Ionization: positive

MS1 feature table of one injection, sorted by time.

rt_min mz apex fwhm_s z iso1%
15.28 729.377 1.3e2 7 - -
15.28 609.266 1.0e2 6 - -
15.28 798.942 9.8e1 6 - -
15.28 887.394 9.4e1 9 - -
15.28 607.264 8.1e1 7 - -
15.28 726.446 7.6e1 3 - -
15.28 608.257 7.0e1 5 - -
15.28 755.424 7.0e1 3 - -
15.28 659.378 6.4e1 4 - -
15.28 633.419 6.4e1 9 1 45
15.28 593.849 6.2e1 4 - -
15.28 706.393 5.9e1 13 - -
15.28 672.405 5.6e1 7 - -
15.28 541.382 5.4e1 4 - -
15.28 573.377 4.5e1 6 - -
15.28 857.515 4.3e1 5 - -
15.28 277.271 4.1e1 5 - -
15.28 483.256 3.9e1 3 - -
15.28 645.260 3.8e1 3 - -
15.29 517.367 7.8e1 8 - -
15.29 602.439 5.4e1 8 - -
15.29 857.405 5.3e1 6 - -
15.29 631.389 5.1e1 4 - -
15.29 487.337 5.1e1 6 - -
15.29 738.502 4.3e1 3 - -
15.29 791.934 3.9e1 8 - -
15.30 822.532 1.5e2 8 - -
15.30 735.397 1.4e2 7 - -
15.30 828.518 1.4e2 4 - -
15.30 718.400 1.3e2 8 - -
15.30 724.416 1.2e2 5 - -
15.30 654.265 8.4e1 11 - -
15.30 849.521 8.4e1 5 - -
15.30 660.420 6.6e1 7 - -
15.30 690.402 6.5e1 7 - -
15.30 745.336 6.3e1 4 - -
15.30 870.390 4.8e1 5 - -
15.30 571.473 4.4e1 7 - -
15.30 461.316 3.9e1 7 - -
15.31 768.537 1.3e2 4 - -
15.31 639.265 1.0e2 5 - -
15.31 843.473 7.5e1 6 - -
15.31 869.399 6.7e1 9 - -
15.31 610.276 6.3e1 7 - -
15.31 856.400 5.6e1 3 - -
15.31 693.417 5.0e1 7 - -
15.31 611.279 1.0e2 7 1 54
15.31 335.254 6.5e1 6 - -
15.32 655.274 7.7e1 20 - -
15.32 658.262 7.0e1 3 - -
15.33 653.255 1.3e2 5 - -
15.33 728.470 9.0e1 11 - -
15.33 720.424 6.6e1 12 - -
15.33 598.413 4.8e1 7 - -
15.33 111.519 3.6e1 18 - -
15.34 808.527 1.5e2 6 - -
15.34 727.469 1.2e2 7 - -
15.34 1008.570 5.7e1 6 - -
15.34 979.531 5.2e1 5 - -
15.34 888.420 4.7e1 5 - -
15.35 808.541 1.2e2 8 - -
15.35 777.437 7.2e1 8 - -
15.35 520.248 6.8e1 8 2 57
15.35 755.454 6.0e1 7 - -
15.35 521.247 3.9e1 6 - -
15.36 585.432 1.4e2 5 - -
15.36 754.457 6.7e1 5 - -
15.36 401.198 5.7e1 7 2 48
15.36 880.572 5.6e1 5 1 58
15.36 383.152 4.7e1 4 - -
15.36 586.443 3.8e1 5 - -
15.36 493.317 3.5e1 3 - -
15.37 704.424 1.3e2 5 - -
15.37 1021.544 1.3e2 7 1 57
15.37 788.483 1.1e2 7 - -
15.37 877.549 9.0e1 5 1 73
15.37 641.471 8.7e1 9 1 47
15.37 705.407 8.1e1 9 - -
15.37 629.460 5.4e1 7 - -
15.37 539.371 4.8e1 8 - -
15.37 851.438 4.8e1 7 - -
15.37 871.409 3.9e1 4 - -
15.37 916.495 3.8e1 4 - -
15.37 615.431 1.4e2 5 - -
15.37 425.208 1.3e2 7 2 52
15.37 821.458 1.1e2 5 2 65
15.37 861.511 9.2e1 4 - -
15.37 765.390 8.0e1 5 - -
15.37 547.360 7.7e1 4 1 36
15.37 632.449 6.6e1 6 - -
15.37 856.538 6.0e1 5 - -
15.37 822.962 5.4e1 5 - -
15.37 814.913 5.0e1 6 - -
15.37 902.425 4.9e1 4 - -
15.37 766.407 4.5e1 6 - -
15.37 565.421 4.4e1 3 - -
15.37 771.493 4.3e1 4 - -
15.37 605.382 3.5e1 5 - -
15.38 307.223 1.5e2 6 - -
15.38 704.416 1.3e2 4 1 61
15.38 826.554 1.2e2 13 - -
15.38 381.258 1.2e2 5 - -
15.38 381.152 1.1e2 6 1 27
15.38 899.423 1.0e2 7 - -
15.38 697.370 7.5e1 11 - -
15.38 587.387 7.3e1 3 1 48
15.38 426.208 7.2e1 7 1 35
15.38 701.424 7.1e1 8 - -
15.38 282.275 6.2e1 9 - -
15.38 856.555 6.1e1 3 - -
15.38 679.363 5.8e1 5 - -
15.38 864.554 5.3e1 6 - -
15.38 872.558 4.3e1 7 - -
15.39 854.558 1.5e2 8 - -
15.39 793.473 1.5e2 5 - -
15.39 795.499 1.1e2 5 - -
15.39 842.426 8.2e1 5 - -
15.39 719.402 8.1e1 6 - -
15.39 725.358 7.0e1 5 - -
15.39 692.414 5.6e1 7 - -
15.39 880.559 5.0e1 4 - -
15.39 689.415 3.6e1 3 - -
15.40 381.156 1.0e2 6 - -
15.40 739.431 8.6e1 8 - -
15.40 901.416 8.2e1 5 - -
15.40 797.503 7.2e1 6 - -
15.40 772.474 6.3e1 5 - -
15.41 625.447 1.4e2 3 1 49
15.41 843.466 9.8e1 7 1 70
15.41 699.400 5.0e1 6 - -
15.41 995.350 3.7e1 4 - -
15.42 475.307 7.1e1 9 - -
15.42 243.882 6.7e1 18 - -
15.42 758.435 6.0e1 3 - -
15.42 262.253 5.7e1 6 - -
15.42 244.187 3.6e1 6 - -
15.42 543.397 7.5e1 8 1 43
15.43 861.529 1.1e2 6 - -
15.43 751.408 1.0e2 6 - -
15.44 762.475 1.3e2 6 - -
15.44 796.513 1.3e2 4 - -
15.44 862.550 6.2e1 4 - -
15.44 228.194 6.1e1 7 - -
15.44 754.482 4.9e1 4 - -
15.44 483.256 4.8e1 7 - -
15.45 625.443 1.2e2 5 - -
15.45 623.276 9.3e1 12 - -
15.45 788.504 6.7e1 5 - -
15.45 869.383 4.7e1 5 - -
15.46 711.348 8.7e1 5 - -
15.46 740.488 6.2e1 4 - -
15.46 561.409 6.1e1 8 - -
15.46 767.478 5.8e1 7 - -
15.47 717.388 1.2e2 6 1 53
15.47 677.358 1.0e2 7 - -
15.47 752.439 1.0e2 8 - -
15.47 821.489 6.2e1 3 - -
15.47 417.326 4.2e1 4 - -
15.48 803.479 1.3e2 4 - -
15.48 804.497 1.0e2 3 - -
15.48 457.325 4.1e1 8 - -
15.48 595.455 4.1e1 5 - -
15.49 986.584 6.5e1 6 - -
15.49 969.579 5.8e1 7 - -
15.50 184.987 4.5e1 3 - -
15.50 1071.644 4.5e1 5 - -
15.50 699.407 3.7e1 5 - -
15.51 769.552 6.9e1 6 - -
15.51 981.607 4.5e1 5 - -
15.52 804.508 7.8e1 3 - -
15.52 637.265 5.5e1 4 - -
15.52 594.283 4.7e1 6 1 33
15.53 587.456 5.7e1 5 - -
15.53 144.984 5.1e1 13 - -
15.53 770.530 5.0e1 5 - -
15.53 715.191 3.6e1 6 - -
15.53 589.477 1.0e2 13 - -
15.53 980.619 7.7e1 9 - -
15.53 140.993 4.1e1 7 - -
15.53 595.475 3.8e1 7 - -
15.53 736.474 3.5e1 6 - -
15.54 768.549 1.4e2 10 - -
15.54 615.405 1.3e2 4 - -
15.54 613.439 9.3e1 5 - -
15.54 707.448 4.8e1 5 - -
15.54 229.141 3.9e1 23 - -
15.55 649.405 1.1e2 5 - -
15.55 774.521 1.1e2 5 1 43
15.55 665.395 8.5e1 9 1 54
15.55 791.476 5.1e1 6 - -
15.55 436.288 4.7e1 5 - -
15.55 1001.562 4.7e1 4 - -
15.55 976.553 3.9e1 4 - -
15.55 652.259 3.5e1 7 - -
15.56 435.288 1.0e2 7 1 39
15.56 685.267 8.5e1 8 - -
15.56 343.225 6.0e1 8 - -
15.56 590.471 4.9e1 3 - -
15.56 221.154 4.7e1 8 - -
15.56 531.390 4.6e1 3 - -
15.56 836.536 3.9e1 3 - -
15.56 672.418 3.8e1 12 - -
15.57 616.410 1.3e2 6 - -
15.57 649.410 1.2e2 6 1 56
15.57 796.540 1.2e2 5 1 44
15.57 632.401 9.1e1 9 - -
15.57 783.436 9.0e1 4 - -
15.57 399.253 7.2e1 6 - -
15.57 747.442 5.6e1 4 - -
15.57 603.446 4.7e1 4 - -
15.57 315.193 4.6e1 8 - -
15.57 594.272 4.6e1 6 - -
15.57 681.401 3.9e1 9 - -
15.57 417.242 3.6e1 3 - -
15.58 789.464 1.4e2 8 - -
15.58 653.260 1.1e2 7 - -
15.58 381.238 6.7e1 9 - -
15.58 975.563 5.7e1 9 - -
15.58 833.466 5.1e1 4 - -
15.58 291.195 5.0e1 4 - -
15.58 452.286 4.8e1 7 - -
15.59 615.397 1.3e2 4 - -
15.59 832.475 1.2e2 3 - -
15.59 802.481 1.2e2 16 - -
15.59 451.280 8.8e1 8 - -
15.59 781.515 6.6e1 6 - -
15.59 571.459 5.1e1 11 - -
15.59 726.437 4.3e1 5 - -
15.59 667.418 3.9e1 6 - -
15.59 704.414 3.9e1 7 - -
15.59 337.269 3.9e1 7 - -
15.59 824.546 7.8e1 8 - -
15.59 838.560 6.5e1 7 1 59
15.59 722.461 5.9e1 11 - -
15.59 807.483 5.3e1 8 - -
15.59 335.254 4.6e1 5 - -
15.59 635.429 4.6e1 3 - -
15.59 338.338 3.9e1 10 - -
15.59 951.563 3.7e1 6 - -
15.59 434.269 3.6e1 4 - -
15.59 719.435 3.6e1 4 - -
15.60 631.411 8.9e1 5 - -
15.60 643.453 8.1e1 8 - -
15.60 761.454 6.2e1 5 - -
15.60 743.381 5.8e1 6 - -
15.60 637.268 5.6e1 3 - -
15.60 709.389 5.4e1 6 - -
15.60 825.527 5.4e1 5 - -
15.60 391.277 4.5e1 7 - -
15.61 763.490 9.1e1 8 1 47
15.61 818.489 9.0e1 4 - -
15.61 625.448 7.7e1 8 - -
15.61 743.394 6.7e1 7 - -
15.61 845.480 3.8e1 3 - -
15.63 620.264 1.4e2 8 - -
15.63 780.525 8.7e1 7 - -
15.63 106.907 8.1e1 32 - -
15.63 774.497 7.9e1 5 - -
15.63 725.391 6.3e1 4 - -
15.63 384.336 5.0e1 8 - -
15.63 433.285 4.0e1 4 - -
15.63 963.601 4.0e1 9 - -
15.63 619.439 3.8e1 4 - -
15.64 986.571 9.4e1 15 1 35
15.64 365.316 6.9e1 11 1 35
15.64 489.349 4.5e1 4 - -
15.64 571.449 4.1e1 6 - -
15.64 741.413 3.8e1 7 - -
15.64 383.328 9.8e1 11 - -
15.64 723.340 8.4e1 5 - -
15.64 980.610 8.3e1 14 1 71
15.64 719.423 4.3e1 6 - -
15.64 726.461 4.3e1 4 - -
15.64 715.466 3.9e1 3 - -
15.64 184.988 3.9e1 10 - -
15.65 733.433 6.7e1 3 - -
15.65 732.426 4.2e1 5 - -
15.65 690.407 4.1e1 5 - -
15.66 783.570 1.1e2 8 - -
15.66 717.412 8.7e1 2 - -
15.66 987.562 4.3e1 3 - -
15.66 779.491 4.1e1 5 - -
15.66 597.480 3.9e1 6 - -
15.66 515.368 3.5e1 6 - -
15.67 503.365 9.9e1 6 - -
15.67 970.576 8.8e1 5 - -
15.67 735.391 8.7e1 4 - -
15.67 685.281 6.4e1 7 1 60
15.67 848.515 5.0e1 7 - -
15.67 613.465 5.0e1 5 - -
15.67 587.454 4.8e1 9 - -
15.67 586.448 4.2e1 4 - -
15.67 182.959 4.1e1 5 - -
15.67 1001.555 3.8e1 5 - -
15.68 731.428 8.0e1 4 - -
15.68 847.516 7.5e1 9 1 56
15.68 727.450 7.0e1 9 - -
15.68 691.271 6.7e1 6 - -
15.68 673.279 5.4e1 7 - -
15.68 703.289 4.3e1 4 - -
15.68 504.376 4.1e1 4 - -
15.69 842.555 7.8e1 9 - -
15.69 730.443 6.6e1 6 - -
15.69 695.395 5.5e1 7 - -
15.70 969.576 1.2e2 12 - -
15.70 821.481 8.2e1 5 - -
15.70 600.425 7.7e1 5 - -
15.70 636.283 7.3e1 3 - -
15.70 987.575 4.4e1 4 - -
15.70 687.266 4.3e1 13 - -
15.70 965.620 3.8e1 8 - -
15.70 593.281 3.6e1 8 - -
15.70 102.074 4.2e1 17 - -
15.71 821.498 7.6e1 7 - -
15.71 975.562 5.7e1 8 1 55
15.71 715.201 4.1e1 13 - -
15.71 1009.547 3.8e1 6 1 69
15.72 988.618 1.1e2 7 1 55
15.72 970.587 8.4e1 18 - -
15.72 144.981 5.4e1 23 - -
15.72 991.558 4.3e1 6 - -
15.72 570.504 3.8e1 2 - -
15.73 797.522 7.2e1 4 - -
15.73 188.956 3.9e1 7 - -
15.74 659.247 7.6e1 7 1 45
15.74 651.286 5.3e1 5 - -
15.75 796.530 1.0e2 5 - -
15.75 705.396 6.6e1 4 - -
15.75 730.468 4.9e1 6 - -
15.76 788.504 1.5e2 7 - -
15.76 578.265 7.5e1 3 - -
15.76 714.468 7.1e1 17 1 53
15.76 748.497 5.3e1 5 - -
15.76 637.620 3.9e1 5 1 54
15.77 780.515 1.5e2 15 - -
15.77 747.485 1.2e2 5 - -
15.77 977.581 4.6e1 5 - -
15.77 971.597 3.9e1 4 - -
15.78 745.431 1.2e2 4 - -
15.78 282.277 4.5e1 16 - -
15.78 188.958 3.7e1 21 - -
15.79 889.574 4.6e1 5 - -
15.79 143.959 3.9e1 25 - -
15.80 190.956 3.6e1 19 - -
15.81 746.445 8.3e1 5 - -
15.81 577.280 6.3e1 6 - -
15.81 570.507 5.0e1 7 - -
15.81 715.446 4.5e1 4 - -
15.81 745.443 1.3e2 5 1 65
15.81 583.417 1.2e2 6 - -
15.81 915.427 1.1e2 5 1 55
15.81 774.508 9.7e1 5 - -
15.81 779.401 9.4e1 9 - -
15.81 725.416 8.4e1 5 - -
15.81 503.341 8.2e1 9 - -
15.81 489.347 6.4e1 8 - -
15.81 734.416 5.0e1 8 - -
15.81 687.404 4.4e1 4 - -
15.81 651.411 4.1e1 4 - -
15.81 857.501 4.0e1 3 - -
15.81 557.381 3.6e1 4 - -
15.82 797.436 1.5e2 5 - -
15.82 541.382 1.4e2 3 1 44
15.82 969.568 1.3e2 6 - -
15.82 837.458 1.3e2 5 - -
15.82 649.394 1.3e2 4 - -
15.82 754.483 1.1e2 5 - -
15.82 335.256 1.0e2 6 1 25
15.82 868.574 1.0e2 4 - -
15.82 756.506 7.4e1 5 - -
15.82 891.579 6.8e1 5 1 47
15.82 842.534 5.7e1 4 - -
15.82 717.393 5.6e1 4 - -
15.82 728.449 5.0e1 8 - -
15.82 870.560 4.4e1 5 - -
15.82 423.218 4.2e1 6 - -
15.82 894.588 3.8e1 5 - -
15.82 184.984 3.7e1 13 - -
15.83 792.478 1.4e2 5 - -
15.83 718.431 1.3e2 5 - -
15.83 738.508 1.0e2 6 - -
15.83 913.424 9.8e1 5 1 61
15.83 868.564 9.2e1 4 - -
15.83 908.590 8.1e1 4 1 47
15.83 547.397 7.1e1 5 1 41
15.83 914.443 5.8e1 4 - -
15.83 835.458 5.5e1 7 - -
15.83 647.384 5.1e1 7 - -
15.83 886.553 5.0e1 3 - -
15.83 618.425 4.2e1 4 - -
15.83 689.425 4.2e1 6 - -
15.83 651.395 3.8e1 7 - -
15.84 850.557 1.1e2 7 1 50
15.84 720.442 8.6e1 7 - -
15.84 599.420 8.3e1 4 - -
15.84 725.402 8.2e1 7 - -
15.84 559.396 7.4e1 4 - -
15.84 761.418 6.6e1 5 - -
15.84 665.389 5.4e1 12 - -
15.84 102.077 5.1e1 6 - -
